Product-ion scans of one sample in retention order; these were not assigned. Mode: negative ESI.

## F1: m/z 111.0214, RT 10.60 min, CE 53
mass=52.080;height=27,
mass=59.880;height=27,
mass=61.636;height=32,
mass=63.143;height=28,
mass=63.309;height=31,
mass=64.610;height=29,
mass=66.521;height=28,
mass=72.145;height=29,
mass=83.722;height=30,
mass=91.975;height=37,
mass=95.193;height=33,
mass=111.021;height=100

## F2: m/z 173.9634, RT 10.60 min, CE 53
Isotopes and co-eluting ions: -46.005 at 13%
mass=50.926;height=35,
mass=61.988;height=100,
mass=91.973;height=60,
mass=105.038;height=33,
mass=113.096;height=40,
mass=130.147;height=39

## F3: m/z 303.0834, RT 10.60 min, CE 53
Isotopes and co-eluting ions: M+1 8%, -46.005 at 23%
mass=54.662;height=22,
mass=58.761;height=19,
mass=78.702;height=24,
mass=80.455;height=23,
mass=81.046;height=100,
mass=82.158;height=24,
mass=84.333;height=22,
mass=92.327;height=25,
mass=117.733;height=23,
mass=122.983;height=23,
mass=125.037;height=27

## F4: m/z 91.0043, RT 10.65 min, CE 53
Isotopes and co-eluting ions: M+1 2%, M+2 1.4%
mass=55.644;height=80,
mass=56.497;height=79,
mass=58.265;height=72,
mass=64.829;height=70,
mass=82.076;height=100

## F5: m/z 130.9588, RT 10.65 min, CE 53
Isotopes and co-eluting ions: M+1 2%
mass=82.100;height=71,
mass=83.076;height=58,
mass=85.067;height=100,
mass=113.038;height=70

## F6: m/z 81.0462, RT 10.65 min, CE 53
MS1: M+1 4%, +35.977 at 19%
mass=58.915;height=4,
mass=66.073;height=4,
mass=69.084;height=4,
mass=81.046;height=100

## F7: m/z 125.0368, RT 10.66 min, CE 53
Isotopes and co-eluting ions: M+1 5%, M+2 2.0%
mass=57.687;height=11,
mass=62.748;height=11,
mass=62.834;height=12,
mass=81.046;height=100,
mass=95.562;height=12,
mass=99.951;height=12,
mass=103.631;height=14,
mass=104.171;height=13,
mass=114.831;height=13,
mass=117.007;height=12

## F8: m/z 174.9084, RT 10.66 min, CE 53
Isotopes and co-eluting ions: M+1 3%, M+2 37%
mass=59.515;height=88,
mass=60.526;height=85,
mass=81.554;height=84,
mass=86.739;height=100,
mass=127.315;height=89,
mass=157.134;height=95

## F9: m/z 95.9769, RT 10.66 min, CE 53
mass=50.003;height=5,
mass=58.988;height=4,
mass=68.014;height=7,
mass=79.024;height=5,
mass=79.958;height=77,
mass=87.040;height=5,
mass=95.977;height=100

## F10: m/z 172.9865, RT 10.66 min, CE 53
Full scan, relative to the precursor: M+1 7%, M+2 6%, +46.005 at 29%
mass=54.067;height=14,
mass=89.025;height=100,
mass=151.825;height=18,
mass=171.210;height=20

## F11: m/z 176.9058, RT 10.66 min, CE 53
mass=59.014;height=100,
mass=71.014;height=42,
mass=89.024;height=33,
mass=129.021;height=44

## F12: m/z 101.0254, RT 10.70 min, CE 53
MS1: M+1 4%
mass=59.014;height=100,
mass=66.979;height=70,
mass=73.030;height=92,
mass=101.026;height=92

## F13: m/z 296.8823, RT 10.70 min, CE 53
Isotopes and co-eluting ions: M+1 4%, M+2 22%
mass=51.729;height=19,
mass=54.998;height=16,
mass=68.560;height=18,
mass=128.961;height=100,
mass=184.285;height=18,
mass=186.114;height=20

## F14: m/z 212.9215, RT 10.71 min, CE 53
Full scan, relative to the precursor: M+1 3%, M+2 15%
mass=71.920;height=36,
mass=91.976;height=100,
mass=106.006;height=46,
mass=190.236;height=42

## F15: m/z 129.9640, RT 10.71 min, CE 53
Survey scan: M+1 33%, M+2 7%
mass=57.388;height=32,
mass=91.974;height=100,
mass=109.725;height=40

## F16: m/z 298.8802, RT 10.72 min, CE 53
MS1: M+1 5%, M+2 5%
mass=50.418;height=58,
mass=76.182;height=69,
mass=77.291;height=83,
mass=84.139;height=78,
mass=84.192;height=80,
mass=84.455;height=81,
mass=85.427;height=78,
mass=136.830;height=74,
mass=274.707;height=84,
mass=275.939;height=81,
mass=279.630;height=91,
mass=289.495;height=100

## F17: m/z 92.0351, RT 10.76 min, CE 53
mass=59.747;height=7,
mass=60.015;height=7,
mass=61.830;height=8,
mass=62.424;height=7,
mass=64.810;height=7,
mass=65.123;height=7,
mass=81.685;height=9,
mass=82.219;height=9,
mass=85.813;height=8,
mass=92.035;height=100

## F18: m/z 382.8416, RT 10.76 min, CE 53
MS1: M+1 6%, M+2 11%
mass=60.997;height=25,
mass=63.034;height=25,
mass=64.000;height=30,
mass=68.977;height=29,
mass=91.974;height=73,
mass=93.059;height=31,
mass=128.961;height=100,
mass=153.966;height=33,
mass=167.102;height=32

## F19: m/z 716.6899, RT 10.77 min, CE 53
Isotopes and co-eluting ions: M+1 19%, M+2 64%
mass=91.972;height=24,
mass=106.922;height=10,
mass=128.961;height=100,
mass=232.737;height=13,
mass=296.882;height=28,
mass=380.843;height=60,
mass=464.805;height=58,
mass=504.938;height=11,
mass=511.959;height=13,
mass=548.766;height=31

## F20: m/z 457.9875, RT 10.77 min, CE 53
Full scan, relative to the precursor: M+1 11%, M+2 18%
mass=69.051;height=27,
mass=91.973;height=100,
mass=128.961;height=44,
mass=184.127;height=28,
mass=299.989;height=29,
mass=307.062;height=28

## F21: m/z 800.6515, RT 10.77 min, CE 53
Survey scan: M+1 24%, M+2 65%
mass=91.977;height=32,
mass=128.961;height=100,
mass=212.901;height=8,
mass=226.805;height=9,
mass=380.845;height=18,
mass=440.702;height=10,
mass=464.805;height=28,
mass=548.764;height=17,
mass=583.590;height=10,
mass=632.721;height=14

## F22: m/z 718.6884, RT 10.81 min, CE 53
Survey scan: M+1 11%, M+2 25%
mass=91.977;height=46,
mass=110.843;height=13,
mass=128.961;height=100,
mass=203.158;height=12,
mass=380.845;height=25,
mass=382.356;height=15,
mass=382.841;height=31,
mass=466.803;height=41,
mass=663.837;height=17

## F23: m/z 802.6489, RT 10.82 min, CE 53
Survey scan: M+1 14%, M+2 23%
mass=91.972;height=13,
mass=128.961;height=100,
mass=213.256;height=12,
mass=355.939;height=12,
mass=550.767;height=14,
mass=618.117;height=13

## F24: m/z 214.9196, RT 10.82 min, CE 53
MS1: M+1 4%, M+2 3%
mass=91.344;height=83,
mass=98.480;height=73,
mass=113.853;height=75,
mass=136.559;height=100,
mass=183.481;height=72,
mass=192.582;height=81,
mass=209.982;height=78

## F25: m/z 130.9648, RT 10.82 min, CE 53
mass=69.067;height=53,
mass=85.067;height=49,
mass=91.975;height=100,
mass=98.917;height=51,
mass=129.152;height=57

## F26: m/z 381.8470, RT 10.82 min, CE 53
mass=80.013;height=28,
mass=91.975;height=100,
mass=262.139;height=29,
mass=267.239;height=31

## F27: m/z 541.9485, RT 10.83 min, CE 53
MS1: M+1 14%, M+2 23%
mass=76.015;height=55,
mass=91.973;height=100,
mass=95.587;height=64,
mass=97.718;height=83,
mass=110.719;height=66,
mass=199.755;height=77,
mass=199.773;height=62

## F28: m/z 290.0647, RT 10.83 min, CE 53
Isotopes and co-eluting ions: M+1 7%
mass=74.912;height=77,
mass=83.901;height=78,
mass=91.972;height=91,
mass=91.978;height=100,
mass=117.970;height=90,
mass=135.004;height=91,
mass=156.899;height=90,
mass=213.176;height=83

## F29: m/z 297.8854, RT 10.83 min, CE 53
mass=69.991;height=50,
mass=91.975;height=100,
mass=235.103;height=55,
mass=252.816;height=61

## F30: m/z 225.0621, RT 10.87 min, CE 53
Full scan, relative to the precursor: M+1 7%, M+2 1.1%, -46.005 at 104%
mass=56.254;height=57,
mass=56.412;height=58,
mass=73.544;height=68,
mass=91.977;height=100,
mass=132.954;height=76,
mass=152.553;height=68,
mass=157.259;height=65

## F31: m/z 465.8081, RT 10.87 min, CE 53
mass=78.070;height=92,
mass=91.013;height=100,
mass=107.046;height=81,
mass=141.134;height=83,
mass=242.727;height=91,
mass=311.317;height=96

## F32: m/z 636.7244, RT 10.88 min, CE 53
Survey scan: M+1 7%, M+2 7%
mass=91.972;height=48,
mass=91.976;height=100,
mass=133.944;height=53,
mass=270.197;height=57,
mass=333.234;height=51,
mass=365.338;height=60

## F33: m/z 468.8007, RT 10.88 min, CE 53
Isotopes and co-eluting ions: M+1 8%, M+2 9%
mass=70.245;height=48,
mass=72.022;height=42,
mass=73.167;height=44,
mass=91.977;height=100,
mass=420.080;height=51

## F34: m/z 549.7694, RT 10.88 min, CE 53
mass=92.990;height=89,
mass=100.095;height=100,
mass=417.414;height=91,
mass=480.852;height=87

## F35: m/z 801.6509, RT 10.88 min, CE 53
mass=91.971;height=66,
mass=91.977;height=100,
mass=111.847;height=27,
mass=203.199;height=31,
mass=511.735;height=33,
mass=523.254;height=35,
mass=560.537;height=37

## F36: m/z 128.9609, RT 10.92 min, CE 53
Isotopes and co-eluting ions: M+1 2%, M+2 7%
mass=56.634;height=70,
mass=60.232;height=76,
mass=61.435;height=74,
mass=97.903;height=100

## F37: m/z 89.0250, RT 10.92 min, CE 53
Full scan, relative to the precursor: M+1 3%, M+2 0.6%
mass=71.014;height=3,
mass=87.009;height=2,
mass=89.025;height=100

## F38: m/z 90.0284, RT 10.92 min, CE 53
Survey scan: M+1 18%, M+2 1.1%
mass=54.042;height=3,
mass=65.734;height=4,
mass=67.743;height=3,
mass=68.172;height=4,
mass=85.683;height=4,
mass=90.028;height=100

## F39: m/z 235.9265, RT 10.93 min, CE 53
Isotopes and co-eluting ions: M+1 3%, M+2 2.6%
mass=54.815;height=84,
mass=64.886;height=88,
mass=136.189;height=100,
mass=161.429;height=90,
mass=170.939;height=96,
mass=220.565;height=97

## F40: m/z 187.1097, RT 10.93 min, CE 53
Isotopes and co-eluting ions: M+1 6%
mass=58.030;height=12,
mass=58.067;height=10,
mass=69.038;height=9,
mass=145.099;height=54,
mass=187.110;height=100

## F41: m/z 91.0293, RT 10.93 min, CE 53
mass=51.320;height=21,
mass=51.340;height=18,
mass=68.894;height=22,
mass=70.149;height=21,
mass=91.029;height=100

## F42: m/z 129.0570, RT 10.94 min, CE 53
mass=51.623;height=61,
mass=63.634;height=77,
mass=72.413;height=80,
mass=72.644;height=86,
mass=75.616;height=80,
mass=79.636;height=100,
mass=89.494;height=96,
mass=101.128;height=78,
mass=113.258;height=92

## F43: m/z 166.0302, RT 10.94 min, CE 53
mass=79.958;height=100,
mass=123.140;height=5,
mass=124.009;height=53,
mass=166.030;height=14

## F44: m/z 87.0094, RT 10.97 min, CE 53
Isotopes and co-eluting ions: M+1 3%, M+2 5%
mass=51.819;height=12,
mass=76.357;height=13,
mass=80.317;height=14,
mass=81.782;height=16,
mass=83.446;height=13,
mass=87.009;height=100

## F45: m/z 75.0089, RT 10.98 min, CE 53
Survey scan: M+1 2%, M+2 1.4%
mass=72.993;height=10,
mass=75.009;height=100

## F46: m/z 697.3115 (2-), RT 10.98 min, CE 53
mass=109.018;height=18,
mass=266.999;height=12,
mass=386.826;height=15,
mass=409.150;height=14,
mass=427.215;height=15,
mass=697.313;height=100,
mass=1387.444;height=16

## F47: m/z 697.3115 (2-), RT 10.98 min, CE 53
mass=109.018;height=25,
mass=151.220;height=14,
mass=173.739;height=13,
mass=196.948;height=13,
mass=291.342;height=15,
mass=338.112;height=17,
mass=466.461;height=15,
mass=466.785;height=15,
mass=472.439;height=18,
mass=697.313;height=100,
mass=762.997;height=16,
mass=936.363;height=19

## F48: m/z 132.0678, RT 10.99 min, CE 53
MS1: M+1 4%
mass=58.345;height=76,
mass=62.364;height=68,
mass=62.499;height=78,
mass=65.615;height=80,
mass=67.373;height=73,
mass=72.140;height=85,
mass=75.697;height=78,
mass=86.662;height=72,
mass=91.060;height=82,
mass=105.951;height=72,
mass=132.068;height=100

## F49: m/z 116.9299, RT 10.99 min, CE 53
mass=71.050;height=100,
mass=72.091;height=63,
mass=73.030;height=76,
mass=83.907;height=71,
mass=91.976;height=78,
mass=116.929;height=82

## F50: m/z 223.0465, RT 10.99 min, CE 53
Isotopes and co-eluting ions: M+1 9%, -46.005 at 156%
mass=75.073;height=78,
mass=118.851;height=92,
mass=135.080;height=96,
mass=221.117;height=100

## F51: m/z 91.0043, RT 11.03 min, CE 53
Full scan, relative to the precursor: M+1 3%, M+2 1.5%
mass=62.370;height=84,
mass=70.334;height=100,
mass=82.664;height=91

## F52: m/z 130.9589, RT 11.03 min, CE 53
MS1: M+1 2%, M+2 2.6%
mass=52.052;height=48,
mass=72.088;height=53,
mass=79.043;height=47,
mass=85.030;height=46,
mass=85.067;height=100

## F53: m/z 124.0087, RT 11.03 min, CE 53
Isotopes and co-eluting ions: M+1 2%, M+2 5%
mass=79.958;height=100,
mass=124.009;height=54

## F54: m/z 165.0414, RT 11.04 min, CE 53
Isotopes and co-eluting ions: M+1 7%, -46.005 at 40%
mass=59.014;height=23,
mass=63.992;height=10,
mass=71.014;height=14,
mass=75.009;height=100,
mass=165.041;height=34

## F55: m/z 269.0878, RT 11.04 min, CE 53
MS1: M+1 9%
mass=66.142;height=17,
mass=89.025;height=100,
mass=190.250;height=20,
mass=263.919;height=18

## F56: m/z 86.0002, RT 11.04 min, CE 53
mass=67.892;height=33,
mass=72.414;height=34,
mass=75.994;height=35,
mass=86.000;height=100

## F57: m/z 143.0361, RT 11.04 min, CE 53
mass=62.152;height=89,
mass=67.165;height=100,
mass=70.865;height=97,
mass=77.429;height=94

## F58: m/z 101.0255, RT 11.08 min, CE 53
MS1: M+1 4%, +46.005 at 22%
mass=63.323;height=49,
mass=66.436;height=49,
mass=67.194;height=45,
mass=73.030;height=100,
mass=74.561;height=48,
mass=84.461;height=65,
mass=90.274;height=53,
mass=95.532;height=49,
mass=98.103;height=60,
mass=101.026;height=80

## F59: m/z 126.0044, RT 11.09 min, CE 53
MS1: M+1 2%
mass=81.954;height=100,
mass=126.005;height=48

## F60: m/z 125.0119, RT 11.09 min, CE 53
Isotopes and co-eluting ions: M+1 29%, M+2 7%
mass=79.958;height=100,
mass=80.957;height=33,
mass=125.013;height=38

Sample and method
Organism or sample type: Rattus norvegicus
Mass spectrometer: Thermo Q Exactive Orbitrap
Time: 3 weeks treatment
Health: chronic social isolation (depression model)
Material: serum
Treatment: vehicle (saline)
This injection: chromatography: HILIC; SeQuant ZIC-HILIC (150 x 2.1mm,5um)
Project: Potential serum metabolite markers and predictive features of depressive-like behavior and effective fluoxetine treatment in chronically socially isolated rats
